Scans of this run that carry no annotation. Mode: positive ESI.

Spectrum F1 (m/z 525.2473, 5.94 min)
    100.0742 [497]
    102.0892 [2251]
    133.0872 [259]
    144.0995 [4717]
    145.1086 [615]
    195.1372 [1403]
    207.0997 [291]
    255.1567 [2363]
    256.1595 [707]
    272.1864 [2537]
    294.1010 [426]
    323.1082 [302]
    364.1003 [281]
    374.1391 [443]
    375.1301 [324]
    406.1554 [3281]
    407.1516 [534]
    424.1252 [324]
    448.1634 [793]
    449.1690 [264]
    480.1924 [270]
    525.2493 [10000]

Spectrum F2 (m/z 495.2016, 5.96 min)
    87.0679 [526]
    101.0805 [407]
    102.0902 [2712]
    130.0867 [266]
    144.1011 [5449]
    145.1038 [559]
    237.1465 [255]
    255.1575 [450]
    277.1438 [803]
    324.0731 [554]
    333.1076 [602]
    365.1289 [1156]
    366.1356 [228]
    369.1191 [277]
    375.1104 [640]
    376.1068 [2159]
    377.1050 [358]
    408.1358 [1318]
    409.1339 [445]
    418.1166 [543]
    425.2190 [250]
    495.2018 [10000]

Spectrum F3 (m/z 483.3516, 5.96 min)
    88.0739 [785]
    97.0965 [496]
    101.0951 [527]
    117.0897 [10000]
    130.0840 [2922]
    141.1252 [1250]
    163.0743 [517]
    175.1313 [9917]
    176.1347 [744]
    177.0907 [475]
    195.1413 [609]
    233.1732 [4846]
    234.1769 [682]
    255.1532 [537]
    286.1494 [609]
    291.2188 [1467]
    309.2176 [547]
    367.2640 [579]
    465.3424 [734]
    481.1882 [1301]
    481.3185 [713]
    483.3527 [7573]

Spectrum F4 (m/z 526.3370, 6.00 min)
    102.0882 [421]
    144.1012 [449]
    149.1337 [428]
    151.1471 [483]
    195.1367 [4355]
    196.1373 [531]
    255.1573 [10000]
    256.1614 [1328]
    272.1844 [6152]
    273.1882 [1171]
    277.1398 [3779]

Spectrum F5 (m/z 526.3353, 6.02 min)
    83.0844 [468]
    101.0834 [766]
    102.0883 [1500]
    137.1319 [457]
    144.1024 [4170]
    175.1481 [692]
    195.0945 [468]
    195.1356 [4531]
    196.1407 [532]
    237.1852 [798]
    255.1582 [10000]
    256.1563 [947]
    270.1075 [692]
    271.1768 [479]
    272.1836 [4097]
    273.1974 [883]
    277.1436 [1532]
    285.1465 [457]
    352.1045 [468]
    406.1109 [596]
    428.1937 [490]
    524.3541 [596]

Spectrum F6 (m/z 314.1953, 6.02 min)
    81.0683 [1360]
    131.0853 [1434]
    133.0618 [2206]
    151.1087 [1617]
    151.1444 [1508]
    155.1069 [1544]
    161.1282 [1396]
    187.0726 [4744]
    195.1350 [4229]
    199.1036 [1875]
    213.0874 [1654]
    243.0630 [2354]
    243.0934 [1508]
    244.0672 [1544]
    255.1607 [10000]
    256.1651 [1360]
    270.1448 [1434]
    278.2119 [1581]
    295.1299 [1508]
    295.2221 [1544]
    297.1098 [1581]
    297.1349 [2463]

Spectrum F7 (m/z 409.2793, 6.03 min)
    101.0585 [10000]
    107.0825 [1136]
    142.1226 [1174]
    155.1364 [1061]
    195.0976 [1061]
    197.1283 [1061]
    217.1443 [1326]
    218.0900 [1136]
    247.1945 [1250]
    257.1033 [1174]
    301.0896 [1174]
    328.1430 [1250]
    348.1542 [1326]
    348.3107 [1061]
    366.1305 [1439]
    372.2459 [1666]
    374.2749 [1212]
    387.1633 [1288]
    407.2009 [2539]
    407.2970 [2197]
    407.3317 [1212]
    409.2768 [1628]

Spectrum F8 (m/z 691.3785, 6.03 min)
    133.0864 [374]
    147.0899 [1339]
    167.1080 [420]
    183.1605 [352]
    187.1221 [2043]
    188.1281 [738]
    196.0313 [363]
    197.1047 [477]
    245.1358 [374]
    307.1225 [397]
    333.1666 [374]
    360.8919 [409]
    369.1889 [635]
    407.2270 [374]
    527.3149 [2793]
    529.3216 [352]
    559.3383 [5234]
    560.3347 [2451]
    561.3452 [465]
    627.8853 [409]
    689.3153 [443]
    691.3809 [10000]

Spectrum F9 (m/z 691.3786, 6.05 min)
    139.1109 [374]
    147.0908 [2593]
    151.1098 [421]
    176.1194 [374]
    179.0662 [362]
    187.1200 [3130]
    195.1431 [397]
    237.0931 [350]
    293.0981 [456]
    299.2079 [409]
    309.1125 [421]
    343.1915 [561]
    365.1620 [573]
    375.2265 [1063]
    376.2438 [374]
    437.1778 [514]
    497.7506 [362]
    527.3057 [2710]
    559.3366 [9663]
    560.3414 [2605]
    561.3461 [596]
    691.3766 [10000]

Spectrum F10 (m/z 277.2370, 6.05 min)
    83.0836 [1821]
    85.0658 [818]
    89.0582 [2007]
    92.0686 [929]
    97.0993 [3717]
    106.0345 [855]
    107.0676 [10000]
    108.0514 [1301]
    161.1353 [1153]
    163.1502 [1338]
    171.1679 [966]
    174.0862 [781]
    185.9746 [1115]
    187.0615 [929]
    200.1462 [818]
    201.0068 [781]
    216.1674 [1189]
    217.1568 [818]
    218.1558 [855]
    222.2153 [892]
    259.0929 [966]
    277.2358 [5761]

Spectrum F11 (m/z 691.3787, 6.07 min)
    82.0626 [443]
    133.0816 [886]
    147.0920 [1729]
    187.1223 [4595]
    188.1224 [989]
    203.1036 [532]
    285.0973 [502]
    287.0652 [487]
    287.1593 [768]
    333.2034 [428]
    344.2039 [591]
    368.9058 [605]
    393.1796 [443]
    411.1157 [458]
    527.3179 [2290]
    558.3354 [428]
    559.3381 [8315]
    560.3362 [2467]
    561.3426 [605]
    605.3020 [473]
    673.3096 [517]
    691.3814 [10000]

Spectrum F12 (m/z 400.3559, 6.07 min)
    149.0580 [141]
    150.8670 [131]
    185.1232 [161]
    195.0704 [161]
    202.1561 [126]
    203.1397 [156]
    207.1138 [151]
    228.0835 [161]
    260.1078 [126]
    277.0987 [126]
    298.2493 [131]
    304.1731 [141]
    326.0677 [202]
    328.1672 [131]
    341.1293 [136]
    346.2394 [126]
    363.1359 [131]
    371.0627 [166]
    398.2097 [141]
    398.3380 [2086]
    398.4303 [151]
    400.3557 [10000]

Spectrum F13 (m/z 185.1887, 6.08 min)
    83.0847 [5752]
    84.0869 [843]
    85.0997 [1000]
    97.0988 [10000]
    98.1026 [1191]
    99.1149 [359]
    111.1146 [5874]
    112.1201 [551]
    125.1296 [1101]
    141.1621 [483]
    143.1332 [303]
    167.1802 [416]
    174.0697 [416]
    185.1888 [3743]

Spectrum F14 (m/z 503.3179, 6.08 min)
    117.0909 [244]
    139.0748 [120]
    175.1286 [124]
    202.0853 [113]
    205.1057 [120]
    250.1840 [218]
    305.0966 [135]
    349.2787 [120]
    379.3036 [113]
    412.1703 [113]
    457.3168 [116]
    463.1682 [124]
    467.3274 [139]
    483.2708 [146]
    483.3543 [218]
    484.3484 [139]
    500.3066 [177]
    500.3737 [180]
    501.2425 [139]
    501.3252 [120]
    501.4020 [214]
    503.3176 [10000]

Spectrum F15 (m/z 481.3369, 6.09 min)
    89.0579 [1409]
    100.0822 [1549]
    102.0905 [1197]
    115.0733 [3486]
    117.0896 [10000]
    130.0886 [2394]
    154.0893 [1584]
    175.1326 [8486]
    204.0762 [1302]
    228.1113 [1267]
    229.1175 [1514]
    231.1984 [1197]
    233.1765 [2324]
    246.1445 [1232]
    261.1129 [1267]
    291.2166 [1267]
    298.1486 [1127]
    307.2114 [1127]
    349.2613 [1162]
    392.1625 [1267]
    456.7658 [1267]
    481.3413 [2007]

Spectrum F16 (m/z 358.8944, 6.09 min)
    137.0622 [533]
    137.0864 [549]
    155.9464 [749]
    173.9534 [516]
    175.9453 [549]
    229.1511 [599]
    235.1608 [566]
    235.9641 [499]
    281.9704 [732]
    296.2048 [632]
    309.1534 [549]
    320.1547 [749]
    325.8896 [4741]
    326.9003 [782]
    327.8885 [10000]
    328.8917 [2163]
    329.8883 [3645]
    330.8906 [898]
    343.2227 [533]
    356.8927 [482]
    357.2134 [2146]
    358.8944 [2130]

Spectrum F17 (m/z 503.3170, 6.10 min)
    127.0691 [93]
    133.0960 [96]
    177.1132 [93]
    190.1570 [116]
    191.0383 [106]
    216.1137 [126]
    217.0914 [93]
    228.1953 [192]
    255.1461 [116]
    255.9984 [136]
    274.1507 [102]
    275.1333 [112]
    295.1541 [109]
    327.1150 [106]
    483.3515 [241]
    483.4251 [102]
    484.3554 [116]
    498.9913 [116]
    500.3802 [172]
    500.7925 [99]
    501.3819 [261]
    503.3180 [10000]

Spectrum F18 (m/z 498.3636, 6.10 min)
    99.0812 [587]
    115.0740 [4282]
    117.0874 [1969]
    118.0846 [535]
    128.0255 [708]
    130.0847 [760]
    156.1448 [777]
    169.0897 [587]
    173.1187 [1209]
    175.1314 [1865]
    176.1412 [725]
    233.1761 [2590]
    289.1424 [570]
    291.2090 [587]
    311.2390 [553]
    383.1645 [587]
    386.0642 [570]
    465.3338 [605]
    481.3203 [587]
    495.3235 [674]
    496.2091 [639]
    498.3628 [10000]

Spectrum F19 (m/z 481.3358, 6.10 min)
    93.0669 [1039]
    99.0806 [1958]
    115.0726 [4895]
    116.0757 [1216]
    117.0893 [10000]
    130.0887 [2196]
    155.1367 [1661]
    175.1320 [6914]
    176.1310 [1454]
    203.1913 [1098]
    231.1625 [1869]
    233.1714 [5044]
    234.1786 [1454]
    290.2056 [1039]
    327.1965 [1306]
    341.1389 [1395]
    364.3196 [1098]
    365.1671 [1246]
    464.2179 [1039]
    465.3557 [1216]
    479.2316 [1157]
    481.3372 [1632]

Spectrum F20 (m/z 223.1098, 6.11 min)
    105.0313 [10000]
    106.0350 [3884]
    117.0683 [971]
    125.0938 [1359]
    133.0584 [1619]
    138.0488 [1036]
    140.9606 [809]
    145.0601 [1036]
    149.0217 [4919]
    151.0830 [1230]
    169.0850 [1003]
    175.0780 [777]
    177.0524 [8027]
    177.1624 [1165]
    178.0568 [1036]
    178.0754 [842]
    183.0680 [1003]
    189.1264 [906]
    205.1001 [1521]
    206.0931 [809]
    207.0323 [842]
    223.1114 [9609]

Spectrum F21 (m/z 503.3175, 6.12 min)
    146.0902 [160]
    163.0799 [186]
    187.1126 [145]
    206.0698 [145]
    228.1956 [191]
    237.1441 [140]
    247.1110 [176]
    250.1705 [284]
    279.0974 [284]
    290.9591 [165]
    323.1499 [176]
    357.1752 [171]
    361.2432 [145]
    381.1913 [145]
    445.3539 [145]
    465.3423 [300]
    483.3549 [191]
    500.3814 [424]
    501.2338 [191]
    501.3096 [336]
    501.4077 [150]
    503.3202 [10000]

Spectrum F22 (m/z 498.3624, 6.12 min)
    88.0725 [843]
    115.0738 [1897]
    117.0882 [1820]
    130.0810 [1648]
    131.0633 [843]
    133.0632 [690]
    155.1423 [900]
    156.1437 [958]
    175.1321 [1628]
    206.1741 [690]
    231.1565 [1016]
    233.1694 [1053]
    291.2191 [1092]
    394.1614 [881]
    463.3248 [996]
    463.3568 [786]
    465.3417 [958]
    481.3546 [1743]
    483.3560 [1226]
    495.2165 [862]
    495.2976 [920]
    498.3623 [10000]

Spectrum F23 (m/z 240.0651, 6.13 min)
    98.1100 [792]
    109.0641 [668]
    109.1022 [792]
    111.0785 [594]
    121.0287 [594]
    127.0321 [569]
    133.0270 [767]
    137.0972 [643]
    145.1022 [842]
    163.0720 [1039]
    175.1078 [668]
    179.1302 [693]
    183.9880 [1039]
    184.0574 [569]
    196.0621 [743]
    197.0728 [990]
    205.1934 [767]
    212.1902 [619]
    221.0584 [643]
    221.1499 [916]
    229.1465 [792]
    240.0651 [10000]

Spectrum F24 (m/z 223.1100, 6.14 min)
    84.9581 [625]
    105.0330 [5972]
    105.0654 [486]
    120.0825 [555]
    133.0644 [2188]
    134.9367 [417]
    140.0582 [833]
    149.0195 [9131]
    150.0293 [868]
    177.0526 [8613]
    178.0745 [938]
    180.1445 [660]
    183.1725 [798]
    190.0348 [590]
    203.1049 [798]
    205.1248 [2466]
    206.1506 [417]
    207.1371 [764]
    208.0347 [1459]
    210.0760 [1180]
    223.1106 [10000]

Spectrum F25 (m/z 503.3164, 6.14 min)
    115.0581 [384]
    134.1041 [361]
    177.0637 [326]
    195.0251 [361]
    196.1346 [373]
    219.1389 [361]
    250.1770 [605]
    264.1453 [314]
    274.1989 [326]
    279.0938 [500]
    280.1040 [559]
    340.1142 [338]
    399.1848 [326]
    425.0146 [361]
    445.3666 [524]
    465.3562 [477]
    485.3897 [384]
    488.7307 [419]
    501.2117 [489]
    501.3164 [384]
    501.4025 [675]
    503.3163 [10000]

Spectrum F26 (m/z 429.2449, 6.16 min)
    135.1013 [451]
    137.0934 [353]
    147.0742 [378]
    157.0986 [487]
    172.1054 [329]
    175.0907 [329]
    175.1108 [609]
    177.0759 [426]
    180.1267 [317]
    204.0977 [329]
    207.0287 [353]
    221.1031 [365]
    251.1217 [317]
    309.1337 [329]
    322.1534 [475]
    337.1504 [341]
    359.1473 [390]
    364.0486 [329]
    389.2223 [341]
    410.2460 [341]
    427.3514 [585]
    429.2463 [10000]

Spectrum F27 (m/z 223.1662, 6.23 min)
    105.0334 [1512]
    107.0809 [520]
    121.0699 [497]
    125.0963 [804]
    131.0036 [898]
    133.0646 [2766]
    137.0945 [425]
    137.1397 [733]
    149.0215 [2979]
    151.0715 [544]
    159.9623 [733]
    165.1245 [1040]
    171.0622 [804]
    177.0537 [2883]
    177.0888 [378]
    178.0563 [922]
    181.9889 [733]
    182.0108 [615]
    187.1508 [1277]
    193.0998 [615]
    205.1575 [402]
    223.1670 [10000]

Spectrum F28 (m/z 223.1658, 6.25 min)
    105.0302 [360]
    133.0596 [814]
    134.0642 [871]
    135.0769 [568]
    139.0563 [341]
    149.0211 [568]
    163.0751 [417]
    165.0558 [1780]
    170.1819 [474]
    177.0501 [474]
    180.9830 [246]
    183.1728 [379]
    187.1487 [435]
    193.1269 [757]
    196.1968 [493]
    200.0712 [474]
    201.0703 [530]
    207.1330 [379]
    207.1587 [322]
    209.0066 [398]
    212.2678 [530]
    223.1674 [10000]

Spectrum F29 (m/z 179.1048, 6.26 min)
    76.0378 [261]
    97.9901 [335]
    119.0433 [348]
    123.1125 [559]
    129.0684 [360]
    145.0491 [348]
    150.0686 [348]
    151.0702 [1031]
    152.0689 [385]
    179.1048 [10000]

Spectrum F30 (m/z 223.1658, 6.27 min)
    80.0540 [1354]
    91.0530 [789]
    105.0680 [1992]
    106.0632 [1128]
    119.0473 [752]
    121.1033 [865]
    123.0820 [1203]
    125.0567 [789]
    133.0645 [3157]
    149.0210 [827]
    153.1109 [902]
    155.0567 [789]
    165.0544 [2820]
    165.1277 [1278]
    166.0583 [940]
    177.0573 [1128]
    182.1151 [977]
    191.0775 [1015]
    193.1255 [865]
    203.1051 [827]
    208.0872 [902]
    223.1658 [10000]

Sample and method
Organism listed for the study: Sediment community
Instrument: maXis
Sample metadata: method: maXis; material: sediment extract
Dataset: Standards and Controls Relating to Belizean Sediment Metabolome Analysis
